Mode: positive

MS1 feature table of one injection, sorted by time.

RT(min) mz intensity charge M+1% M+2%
16.35 604.571 3.4e1 - - -
16.35 593.593 2.0e1 - - -
16.35 102.072 9.1e0 - - -
16.35 654.588 8.7e0 - - -
16.35 490.437 8.1e0 - - -
16.35 113.961 8.1e0 - - -
16.36 578.553 3.6e1 - - -
16.36 510.505 2.0e1 - - -
16.36 149.927 1.1e1 - - -
16.37 646.616 2.5e1 - - -
16.37 100.011 1.1e1 - - -
16.37 483.460 1.0e1 - - -
16.37 507.461 9.1e0 - - -
16.38 147.930 2.0e1 - - -
16.38 649.647 9.4e0 - - -
16.38 658.518 9.0e0 - - -
16.38 115.964 6.6e0 - - -
16.39 568.583 3.3e1 - - -
16.39 658.635 1.7e1 - - -
16.39 391.281 1.6e1 - - -
16.39 706.695 1.2e1 - - -
16.39 686.647 1.2e1 - - -
16.40 582.589 3.2e1 - - -
16.40 136.022 1.6e1 - - -
16.40 544.489 8.6e0 - - -
16.41 632.613 2.5e1 - - -
16.41 708.504 6.1e0 - - -
16.41 524.524 2.2e1 - - -
16.41 110.020 1.6e1 - - -
16.41 498.507 1.5e1 - - -
16.41 129.988 1.0e1 - - -
16.42 574.536 2.3e1 - - -
16.42 548.516 1.8e1 - - -
16.42 282.227 9.1e0 - - -
16.43 662.647 2.9e1 - - -
16.43 243.890 2.7e1 - - -
16.43 524.515 1.9e1 - - -
16.43 623.643 1.6e1 - - -
16.44 618.596 3.2e1 - - -
16.44 619.604 2.6e1 - - -
16.44 111.522 2.1e1 - - -
16.44 658.602 1.7e1 - - -
16.44 674.640 1.6e1 - - -
16.44 537.519 1.4e1 - - -
16.44 477.420 7.1e0 - - -
16.45 602.553 2.0e1 - - -
16.45 665.691 1.1e1 - - -
16.45 570.590 9.9e0 - - -
16.45 718.751 9.1e0 - - -
16.46 184.986 3.6e1 - - -
16.46 570.475 1.6e1 - - -
16.46 173.072 8.1e0 - - -
16.46 101.507 6.1e0 - - -
16.46 582.598 2.4e1 - - -
16.46 540.554 2.4e1 - - -
16.46 140.998 1.9e1 - - -
16.46 635.641 1.4e1 - - -
16.46 480.442 1.1e1 - - -
16.46 124.084 1.0e1 - - -
16.46 700.695 9.1e0 - - -
16.47 622.623 3.7e1 - - -
16.47 406.329 2.7e1 - - -
16.48 578.544 3.0e1 - - -
16.48 552.551 2.8e1 - - -
16.48 550.533 2.5e1 - - -
16.48 630.592 1.9e1 - - -
16.48 495.462 8.3e0 - - -
16.48 928.222 8.1e0 - - -
16.48 751.540 8.1e0 - - -
16.49 139.990 3.2e1 - - -
16.49 573.505 1.5e1 - - -
16.50 715.192 1.2e1 - - -
16.51 626.204 2.5e1 - - -
16.51 678.688 1.7e1 - - -
16.51 110.022 1.1e1 - - -
16.52 576.550 2.9e1 - - -
16.52 182.192 2.7e1 - - -
16.52 638.219 2.3e1 - - -
16.52 147.934 1.3e1 - - -
16.52 604.570 3.1e1 - - -
16.52 359.246 1.5e1 - - -
16.53 568.577 3.3e1 - - -
16.53 564.546 3.0e1 - - -
16.53 554.561 2.1e1 - - -
16.53 565.541 1.6e1 - - -
16.53 659.622 1.0e1 - - -
16.53 718.713 9.1e0 - - -
16.54 538.535 2.6e1 - - -
16.54 540.539 2.5e1 - - -
16.54 590.554 2.4e1 - - -
16.54 103.961 2.0e1 - - -
16.54 649.640 1.6e1 - - -
16.54 512.528 1.2e1 - - -
16.54 641.572 5.1e0 - - -
16.55 602.555 2.2e1 - - -
16.55 627.181 1.4e1 - - -
16.55 136.019 1.0e1 - - -
16.56 578.561 3.4e1 - - -
16.56 243.889 1.6e1 - - -
16.56 637.606 1.4e1 - - -
